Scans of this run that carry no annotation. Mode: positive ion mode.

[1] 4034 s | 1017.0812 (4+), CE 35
307.286:9 470.198:9 529.543:14 679.743:17 707.300:30 725.436:10 784.418:11 818.885:16 836.364:15 854.204:100 862.823:11 869.155:21 886.824:9 896.389:10 998.321:43 1007.526:16 1087.191:19 1239.624:15

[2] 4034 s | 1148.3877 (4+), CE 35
770.407:24 827.050:42 876.421:35 877.246:23 925.778:28 926.511:23 961.435:62 962.059:46 1334.587:100 1335.578:56 1370.292:43 1371.153:13 1419.611:34 1420.430:45 1469.078:25 1469.894:22 1526.403:17 1582.519:10

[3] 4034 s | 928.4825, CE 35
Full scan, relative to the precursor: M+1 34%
627.350:1 645.525:6 677.378:11 731.469:2 748.469:7 766.324:100 790.171:1 790.799:2 808.437:1 856.361:1 874.538:4 892.329:4

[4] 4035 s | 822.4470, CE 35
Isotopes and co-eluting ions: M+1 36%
445.377:13 462.748:4 463.397:36 571.445:3 595.661:5 596.433:7 607.298:100 618.631:3 691.789:3 723.100:3 750.770:4 751.517:13 765.497:9 769.330:8 783.639:3 786.442:9 787.109:11 804.276:5

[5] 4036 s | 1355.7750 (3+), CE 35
570.414:5 1183.807:5 1198.406:66 1218.907:8 1232.227:16 1247.646:39 1269.762:4 1303.851:9 1304.857:4 1403.722:4 1404.470:12 1460.562:8 1534.489:4 1591.594:6 1647.829:5 1648.693:14 1797.115:100 1847.421:6

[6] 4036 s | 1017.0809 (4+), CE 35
307.963:21 329.454:10 457.343:8 511.363:9 707.420:13 725.340:10 768.329:14 779.435:21 818.350:29 836.261:13 854.325:100 869.266:14 882.087:16 886.928:8 892.593:13 970.371:10 995.530:8 997.894:22

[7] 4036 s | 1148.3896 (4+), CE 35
770.429:29 826.988:26 876.562:51 905.097:10 912.437:12 926.043:57 927.047:11 961.650:77 1334.484:83 1335.356:100 1370.053:41 1370.709:18 1371.355:13 1419.846:39 1420.668:35 1469.276:23 1469.984:12 1526.520:20

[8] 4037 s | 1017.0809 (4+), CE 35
310.092:100 520.123:37 673.498:23 709.395:33 727.244:42 820.520:83 838.535:70 855.874:97 856.532:95 871.332:42 889.376:44 943.458:27 971.658:43 973.905:33 1000.192:32 1028.232:44 1225.407:21 1440.389:25

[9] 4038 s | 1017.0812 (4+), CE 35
689.912:30 806.334:30 842.584:32 845.698:25 854.398:43 855.421:76 918.200:34 970.736:56 998.411:28 999.467:25 1001.394:62 1063.769:31 1155.318:100 1183.411:26 1269.069:45 1373.753:39 1436.661:33 1540.318:25

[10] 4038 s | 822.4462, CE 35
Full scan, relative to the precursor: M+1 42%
445.336:12 462.790:7 463.418:27 473.765:5 571.445:4 595.298:4 607.316:100 748.267:4 751.411:16 762.786:4 765.429:15 766.287:22 768.907:11 782.893:7 786.526:11 792.930:6 804.186:7 805.085:3

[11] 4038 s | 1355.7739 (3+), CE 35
1183.839:9 1192.790:8 1198.593:97 1219.081:11 1232.306:23 1247.241:15 1247.929:43 1303.909:12 1338.639:10 1404.297:17 1405.135:9 1534.527:9 1592.235:9 1648.201:12 1649.044:20 1796.868:65 1797.696:100 1847.621:11

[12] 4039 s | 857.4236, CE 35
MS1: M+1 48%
572.386:2 606.403:13 660.441:2 677.333:7 695.357:100 719.287:1 737.340:2 785.547:1 803.445:3 821.410:5 839.378:2

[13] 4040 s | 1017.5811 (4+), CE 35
308.520:55 462.270:28 496.952:25 765.651:36 854.295:33 855.442:100 887.137:63 914.572:24 957.602:23 999.221:88 1065.719:42 1082.375:43 1114.371:25 1119.880:43 1183.002:47 1251.154:45 1297.080:37 1529.612:27

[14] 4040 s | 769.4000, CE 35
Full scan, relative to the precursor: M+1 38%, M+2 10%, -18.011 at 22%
267.167:11 393.084:7 413.178:7 463.342:27 464.392:10 471.677:8 571.765:7 607.456:58 617.474:9 625.151:8 675.415:21 681.468:7 687.881:17 715.454:7 723.803:6 733.047:20 750.808:36 751.480:100

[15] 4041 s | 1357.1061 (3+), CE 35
570.392:8 1183.463:16 1198.467:95 1199.221:13 1219.057:11 1232.211:38 1247.889:69 1297.576:8 1303.994:19 1404.328:9 1404.931:13 1460.692:16 1591.567:14 1648.126:13 1648.864:21 1796.979:100 1797.809:77 1847.768:13

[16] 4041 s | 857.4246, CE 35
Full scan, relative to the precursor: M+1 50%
570.403:2 572.503:4 588.440:1 606.391:10 614.530:1 660.430:1 677.428:9 695.308:100 719.516:2 737.407:1 803.448:5 821.435:4 839.404:3

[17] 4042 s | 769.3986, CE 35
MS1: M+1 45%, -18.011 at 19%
248.995:4 271.173:4 415.240:6 445.179:6 462.928:5 463.538:5 483.075:9 505.251:5 562.128:5 565.280:9 589.425:13 607.279:39 637.750:5 715.474:4 733.296:8 751.340:100 752.336:4 760.915:6

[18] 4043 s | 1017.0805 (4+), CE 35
837.552:29 850.974:23 855.475:52 856.343:78 878.312:41 879.545:62 957.443:32 970.986:100 971.790:50 998.150:24 1000.253:31 1063.815:75 1156.022:33 1183.557:31 1184.600:77 1220.430:33 1269.540:59 1373.679:25

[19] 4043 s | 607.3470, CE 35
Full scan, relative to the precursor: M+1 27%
177.088:8 195.238:7 229.109:6 267.239:23 269.156:20 271.142:100 321.206:15 339.207:33 377.215:10 395.148:57 445.336:11 463.293:44 475.174:47 479.359:8 529.358:14 533.260:7 571.366:32 589.493:46

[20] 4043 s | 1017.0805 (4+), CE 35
325.697:13 343.016:16 694.122:14 709.343:14 838.165:27 856.325:100 870.436:28 889.300:14 902.630:14 943.386:14 971.322:14 972.178:19 1056.185:13 1063.667:20 1155.267:34 1199.532:29 1247.435:27 1248.469:16

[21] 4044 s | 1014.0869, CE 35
338.134:39 425.043:47 513.985:72 529.817:56 542.150:26 641.549:43 643.698:92 760.867:57 779.385:34 852.668:100 879.449:30 893.088:61 914.448:86 920.821:38 943.739:26 944.922:28 967.370:31 997.017:61

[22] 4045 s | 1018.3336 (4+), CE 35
708.381:35 855.363:56 856.126:93 870.139:28 878.925:39 970.960:39 971.746:35 1000.252:65 1055.067:26 1063.531:100 1155.933:85 1156.669:95 1183.568:59 1192.496:30 1198.798:29 1212.599:43 1248.380:42 1269.676:49

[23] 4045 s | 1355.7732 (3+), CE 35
570.513:11 1154.555:6 1183.354:9 1197.975:46 1218.737:9 1231.718:16 1247.163:50 1303.637:20 1403.882:18 1460.506:6 1533.846:8 1554.837:6 1572.685:8 1590.932:9 1647.868:12 1747.982:8 1796.434:100 1847.011:6

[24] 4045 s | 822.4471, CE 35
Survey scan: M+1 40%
353.280:6 366.444:6 446.318:5 461.318:6 463.836:16 595.557:6 607.142:11 608.318:100 735.040:20 751.893:11 756.977:9 765.552:20 770.285:9 772.065:7 785.547:10 793.489:7 800.994:13 805.372:17

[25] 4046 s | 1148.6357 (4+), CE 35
770.390:14 819.948:12 824.372:15 869.367:13 876.310:41 876.945:12 926.019:35 961.503:67 986.472:15 1334.485:100 1335.331:52 1369.715:43 1370.591:48 1419.579:29 1420.485:11 1469.167:32 1525.559:17 1526.504:14

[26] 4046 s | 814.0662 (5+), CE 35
271.108:100 272.268:8 475.109:8 519.197:40 520.183:7 549.270:6 616.444:8 651.554:28 686.305:7 728.017:6 731.198:10 732.475:7 767.497:8 778.279:8 795.490:13 831.753:8 846.390:15 1063.753:10

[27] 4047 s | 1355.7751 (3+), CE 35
570.466:8 1154.589:8 1183.281:10 1197.899:58 1218.717:8 1225.619:5 1231.682:14 1247.200:44 1259.473:8 1303.730:10 1403.661:16 1460.338:10 1533.877:6 1590.644:6 1647.843:18 1748.164:6 1796.422:100 1847.157:16

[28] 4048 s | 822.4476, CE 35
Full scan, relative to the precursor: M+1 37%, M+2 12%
277.214:12 407.346:16 446.005:11 463.239:27 464.413:26 585.396:7 607.349:38 608.431:100 661.786:6 686.543:7 720.095:9 732.429:18 734.452:8 752.329:14 766.127:6 779.284:11 795.607:18 805.448:11

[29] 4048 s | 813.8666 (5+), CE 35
271.115:47 519.530:34 520.265:29 586.578:15 595.460:14 730.561:15 737.161:21 765.558:100 770.302:26 770.914:15 778.120:23 787.083:24 816.031:17 840.609:13 850.887:22 899.308:17 971.243:16 1516.954:12

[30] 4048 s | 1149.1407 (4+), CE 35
826.932:14 827.563:11 876.486:33 877.427:10 905.078:14 926.234:46 961.602:64 986.243:15 1334.683:40 1335.512:100 1370.963:55 1371.965:10 1419.584:22 1420.586:35 1469.385:15 1470.319:21 1526.279:12 1609.813:11

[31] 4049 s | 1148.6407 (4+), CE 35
714.218:10 770.490:12 824.203:24 827.038:25 876.397:25 925.889:38 961.562:85 986.484:34 1334.168:43 1334.997:100 1349.990:11 1370.193:70 1419.039:17 1419.804:43 1469.015:31 1469.923:13 1525.529:12 1609.513:12

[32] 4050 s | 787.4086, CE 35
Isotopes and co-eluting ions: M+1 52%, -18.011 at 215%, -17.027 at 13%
271.103:27 287.166:100 379.446:6 483.469:9 509.216:6 539.066:6 567.664:8 582.144:10 607.602:6 611.247:9 644.649:14 653.003:17 662.671:10 715.542:6 728.093:8 743.424:16 769.358:39 770.331:12

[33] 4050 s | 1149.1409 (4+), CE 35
770.576:10 824.453:12 826.821:17 827.600:15 876.613:35 925.862:24 926.553:18 961.617:57 962.456:11 986.269:20 1335.130:100 1335.966:31 1370.213:15 1371.016:39 1420.517:42 1469.238:12 1470.481:13 1526.793:10

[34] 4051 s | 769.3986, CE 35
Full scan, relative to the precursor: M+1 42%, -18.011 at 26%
419.147:11 426.408:9 464.139:14 514.485:19 526.159:10 533.358:9 539.837:15 555.362:8 574.072:13 590.483:15 608.287:47 684.664:7 689.014:10 727.648:10 734.342:8 737.133:26 748.024:9 752.160:100

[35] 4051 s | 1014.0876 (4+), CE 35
476.338:19 711.885:29 725.378:24 732.668:38 807.073:22 852.010:20 924.942:19 928.183:49 933.507:27 986.553:23 1043.316:40 1049.530:100 1076.262:53 1078.150:20 1106.258:37 1247.709:35 1436.237:44 1498.229:18

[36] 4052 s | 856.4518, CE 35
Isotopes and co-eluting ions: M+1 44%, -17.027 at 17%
335.268:5 510.138:9 546.447:7 605.064:10 612.613:6 644.829:8 645.990:7 676.483:20 693.472:20 694.471:100 706.111:7 727.024:6 758.169:6 766.891:8 816.369:11 820.499:11 821.261:5 838.074:29

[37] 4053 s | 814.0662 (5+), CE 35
271.197:100 272.197:19 313.171:15 433.160:10 519.025:99 590.711:7 616.597:14 657.410:12 702.248:9 727.419:12 753.242:15 765.396:47 770.319:11 778.151:15 796.519:17 846.314:7 850.863:8 908.423:9

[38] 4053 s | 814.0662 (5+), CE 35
271.003:38 271.995:48 502.084:18 519.237:23 553.573:14 615.296:23 652.475:44 736.950:16 765.923:100 778.025:44 795.475:15 796.332:14 805.600:22 831.580:16 878.478:39 914.285:23 964.651:19 997.930:16

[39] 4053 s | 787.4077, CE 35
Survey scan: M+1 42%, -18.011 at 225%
271.129:30 273.165:19 276.103:12 287.092:100 313.065:12 360.248:11 509.262:7 557.392:21 586.874:10 624.762:11 639.379:9 643.244:14 699.165:14 706.375:10 714.222:12 741.441:12 743.578:67 769.242:43

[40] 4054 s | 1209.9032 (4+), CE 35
724.675:9 884.609:17 885.250:31 918.474:36 1011.909:14 1029.927:18 1047.340:100 1080.499:8 1126.016:21 1168.079:21 1173.132:8 1191.151:14 1254.965:20 1261.024:35 1261.826:21 1460.255:18 1475.933:15 1552.246:15

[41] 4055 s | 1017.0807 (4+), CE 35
686.900:31 765.434:44 766.156:41 773.106:36 821.910:30 855.347:28 914.300:25 957.185:46 970.473:48 971.148:80 1063.372:60 1077.164:47 1119.997:46 1155.263:100 1183.504:34 1247.405:51 1268.453:38 1269.069:22

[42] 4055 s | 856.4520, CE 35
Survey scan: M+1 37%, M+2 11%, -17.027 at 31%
337.226:18 345.086:6 353.212:14 356.138:7 358.329:8 497.242:29 529.576:9 572.122:7 648.795:8 659.345:8 667.486:10 692.869:15 693.822:53 694.447:100 724.090:8 798.301:9 838.168:13 839.198:15

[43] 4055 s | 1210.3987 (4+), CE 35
885.283:18 918.313:9 1028.815:8 1046.439:15 1047.412:25 1162.848:9 1173.360:8 1195.442:7 1213.106:10 1261.576:36 1262.224:18 1393.714:23 1442.104:8 1451.325:7 1464.104:9 1470.422:11 1476.272:100 1606.794:8

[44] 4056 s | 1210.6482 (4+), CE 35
410.247:6 951.445:6 1036.597:6 1047.868:10 1053.698:8 1054.523:5 1103.016:8 1192.463:6 1252.636:7 1255.559:7 1261.628:32 1262.381:6 1356.206:10 1394.095:39 1464.770:9 1470.477:12 1476.594:100 1482.661:5

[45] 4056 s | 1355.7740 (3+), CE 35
570.401:9 1184.267:9 1198.170:9 1198.965:90 1219.875:9 1232.508:36 1248.165:56 1304.622:14 1338.737:9 1404.337:13 1405.343:9 1461.156:15 1591.666:8 1649.163:31 1796.867:13 1797.474:100 1798.229:68 1848.199:15

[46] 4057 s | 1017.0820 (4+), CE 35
308.220:26 384.352:16 529.665:15 618.374:13 692.886:35 726.766:13 770.088:16 836.567:23 854.470:100 855.444:66 921.265:28 941.713:25 957.229:19 985.596:18 998.103:40 999.068:33 999.691:40 1211.335:15

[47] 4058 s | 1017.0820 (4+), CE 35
474.280:28 778.006:28 855.158:32 878.628:100 908.410:27 914.349:55 970.552:46 971.182:83 999.350:35 1063.545:92 1120.353:31 1154.870:35 1155.828:78 1218.989:30 1247.130:30 1247.789:28 1259.387:19 1269.192:30

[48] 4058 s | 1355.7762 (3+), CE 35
570.471:10 1183.434:14 1198.284:93 1219.207:10 1231.913:35 1247.418:55 1248.377:10 1303.894:17 1403.735:12 1404.413:15 1460.229:9 1460.945:10 1591.089:10 1648.197:26 1796.377:59 1797.159:100 1846.879:7 1847.713:10

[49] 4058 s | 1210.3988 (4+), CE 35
885.279:15 1047.126:31 1054.577:9 1102.814:11 1155.295:7 1163.593:28 1165.699:9 1191.456:12 1255.336:15 1261.162:18 1261.908:27 1355.689:13 1393.624:24 1427.435:32 1467.190:9 1470.333:37 1476.247:100 1476.933:20

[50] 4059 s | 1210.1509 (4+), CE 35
885.464:8 967.427:6 1023.184:6 1047.246:29 1054.517:21 1055.263:10 1191.465:11 1255.076:7 1261.130:30 1355.776:9 1393.307:9 1427.220:12 1469.837:17 1475.972:100 1476.682:12 1791.566:11 1800.984:7 1890.477:7

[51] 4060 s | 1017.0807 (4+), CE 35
370.535:14 437.475:12 470.231:38 530.647:18 586.990:19 726.255:29 732.282:12 785.550:13 836.110:12 837.557:17 851.029:26 854.001:100 887.652:12 930.093:20 966.693:13 968.669:26 980.757:24 998.222:30

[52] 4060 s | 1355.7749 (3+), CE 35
1183.257:9 1192.475:6 1198.307:65 1219.337:6 1231.915:17 1247.205:24 1247.805:16 1304.046:13 1338.237:7 1403.961:14 1460.232:7 1460.969:7 1591.139:7 1647.899:12 1648.516:9 1796.775:100 1797.632:11 1847.352:11

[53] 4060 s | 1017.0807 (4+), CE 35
730.493:15 765.550:53 822.292:16 841.964:28 855.143:22 878.794:61 971.714:31 1064.121:28 1076.809:19 1120.589:53 1127.597:14 1155.464:100 1184.317:16 1212.186:24 1219.390:18 1247.818:24 1269.071:47 1297.971:31

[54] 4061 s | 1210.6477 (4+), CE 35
410.271:5 1047.710:8 1054.444:10 1055.462:7 1164.522:7 1255.454:11 1261.698:43 1355.574:8 1356.312:34 1388.039:8 1393.833:26 1427.462:30 1428.357:5 1451.597:4 1470.730:35 1476.613:100 1477.811:5 1819.091:4

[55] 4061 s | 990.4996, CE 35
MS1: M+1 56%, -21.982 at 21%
501.415:2 578.422:2 662.918:1 663.535:3 681.369:46 699.378:13 735.173:1 740.127:1 753.502:3 792.351:3 810.371:10 828.287:100 843.255:9 861.413:7 906.296:2 915.497:3 972.431:6

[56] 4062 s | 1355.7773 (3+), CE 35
570.398:6 1183.145:9 1192.037:4 1198.113:65 1218.742:7 1231.806:17 1247.299:44 1303.268:7 1303.915:7 1337.860:5 1403.955:14 1460.496:11 1533.964:11 1590.856:8 1648.129:16 1787.776:7 1796.748:100 1847.123:13

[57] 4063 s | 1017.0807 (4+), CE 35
765.590:32 777.793:30 855.183:55 878.663:62 879.639:22 888.484:16 914.498:36 970.870:45 999.199:16 1064.104:43 1154.859:30 1155.774:100 1156.532:34 1247.583:29 1248.326:16 1269.019:52 1269.784:38 1297.638:17

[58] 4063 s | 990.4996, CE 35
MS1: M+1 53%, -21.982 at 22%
501.416:3 578.365:2 663.518:4 681.323:58 699.343:14 753.523:3 792.449:4 809.793:1 810.399:11 827.488:8 828.383:100 842.644:1 843.328:7 861.277:8 870.417:1 906.447:1 915.449:3 972.393:6

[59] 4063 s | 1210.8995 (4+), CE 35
771.830:6 1054.472:15 1055.604:6 1103.131:12 1212.972:8 1255.966:7 1262.051:62 1291.523:6 1355.975:10 1356.651:18 1385.017:6 1388.173:5 1394.073:36 1421.541:5 1427.754:25 1464.821:9 1470.924:39 1476.698:100

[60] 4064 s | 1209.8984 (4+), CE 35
560.809:12 756.152:27 773.083:10 867.266:15 884.768:23 885.573:11 1029.070:23 1047.332:100 1127.262:15 1146.166:10 1191.373:11 1261.237:13 1332.076:19 1426.812:16 1463.584:13 1475.888:31 1740.225:13 1791.964:9

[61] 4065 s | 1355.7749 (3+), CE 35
570.573:6 1154.681:5 1183.217:11 1198.068:63 1218.676:8 1231.762:19 1247.216:33 1247.828:11 1297.094:6 1303.811:10 1337.882:5 1403.882:14 1460.151:8 1534.356:5 1590.918:7 1647.988:18 1796.641:100 1847.015:11

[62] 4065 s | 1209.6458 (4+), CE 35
418.112:10 540.599:15 728.783:11 852.336:8 885.113:22 1028.966:10 1036.477:8 1047.379:100 1049.026:16 1075.031:12 1120.188:15 1191.495:33 1193.938:8 1290.092:10 1330.964:22 1475.652:96 1619.937:10 1679.080:8

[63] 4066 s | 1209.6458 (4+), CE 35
557.361:3 645.974:4 894.454:4 1048.233:8 1054.009:6 1103.465:6 1107.731:4 1163.702:6 1192.227:4 1255.955:14 1261.953:28 1358.817:4 1394.066:35 1427.494:14 1428.328:7 1470.784:34 1476.808:100 1478.001:5

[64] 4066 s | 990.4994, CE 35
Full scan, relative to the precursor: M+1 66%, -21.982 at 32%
502.353:2 664.301:7 681.366:12 682.396:43 699.585:4 700.472:10 741.586:2 754.470:4 793.631:3 810.481:5 811.433:11 828.472:24 829.458:100 844.191:7 861.452:2 862.291:7 916.518:4 973.285:7

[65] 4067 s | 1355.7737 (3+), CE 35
570.411:8 1183.912:11 1192.272:9 1197.834:8 1198.490:79 1232.035:24 1247.445:44 1248.275:10 1304.232:12 1403.828:11 1404.466:10 1460.597:13 1534.064:8 1591.446:7 1648.353:22 1796.811:100 1797.644:55 1847.121:7

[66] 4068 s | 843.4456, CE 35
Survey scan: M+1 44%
558.498:6 592.312:24 600.415:1 646.544:1 662.844:1 663.455:5 681.312:100 702.490:2 705.462:3 720.248:1 723.475:2 753.718:1 754.431:4 771.420:1 789.389:5 806.945:2 807.561:5 825.406:3

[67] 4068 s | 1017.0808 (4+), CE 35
461.209:10 466.294:24 664.437:11 673.056:11 692.259:23 707.464:44 763.392:9 818.720:26 824.961:14 836.493:16 837.602:26 854.367:100 878.546:12 940.913:23 962.321:10 973.020:44 990.788:28 1359.845:21

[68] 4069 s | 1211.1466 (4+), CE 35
579.942:26 894.939:17 1164.023:33 1256.598:69 1261.753:28 1262.876:30 1285.373:22 1350.646:22 1356.980:31 1394.114:54 1428.123:45 1431.079:20 1452.745:19 1453.784:27 1470.700:32 1471.374:27 1477.186:100 1893.680:17

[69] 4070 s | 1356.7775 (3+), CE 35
570.511:6 1183.071:7 1197.837:6 1198.471:66 1232.122:24 1247.219:20 1247.972:33 1303.683:9 1304.477:8 1404.102:10 1460.904:14 1591.523:6 1648.166:15 1649.134:8 1796.375:11 1797.083:100 1798.195:10 1847.271:9

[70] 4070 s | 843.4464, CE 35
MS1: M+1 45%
556.471:1 558.392:8 592.342:28 646.534:2 662.787:2 663.468:6 679.617:1 680.665:11 681.348:100 702.468:1 705.286:3 720.412:3 723.362:2 754.306:4 771.342:2 789.461:6 807.394:7 825.255:3

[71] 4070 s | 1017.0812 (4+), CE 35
308.284:16 335.084:11 341.049:11 387.230:18 398.187:32 409.324:8 457.463:33 525.171:18 562.469:18 634.417:19 715.725:9 804.689:9 835.711:28 836.552:13 854.228:100 980.882:11 998.467:38 1188.121:19

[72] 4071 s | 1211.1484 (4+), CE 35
978.963:10 1048.403:10 1103.753:13 1162.186:10 1171.451:11 1194.526:13 1250.373:14 1256.240:10 1261.787:22 1262.494:22 1350.538:11 1356.918:13 1357.560:10 1393.901:15 1394.789:36 1427.770:38 1470.979:25 1477.109:100

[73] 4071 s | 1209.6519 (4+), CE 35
356.443:23 604.356:17 808.424:74 867.700:29 884.401:47 885.316:100 1043.606:24 1046.636:20 1047.432:88 1112.080:38 1185.536:39 1190.637:48 1191.376:78 1192.042:26 1344.948:31 1386.956:47 1411.819:27 1791.275:48

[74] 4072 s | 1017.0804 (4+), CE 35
308.046:43 456.422:36 586.325:88 708.786:47 728.943:29 850.972:40 855.223:66 878.861:49 981.610:55 996.455:39 997.836:94 1063.826:62 1067.192:36 1124.060:61 1231.925:51 1247.854:100 1441.597:28 1539.524:47

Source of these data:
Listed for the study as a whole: Petroselinum crispum, blank sample
Mass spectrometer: LTQ-FT (Thermo Fisher Scientific)
Run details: tissue: shoot; organism: Petroselinum crispum; cultivar: Paramount
Dataset: LC-MS analysis of parsley
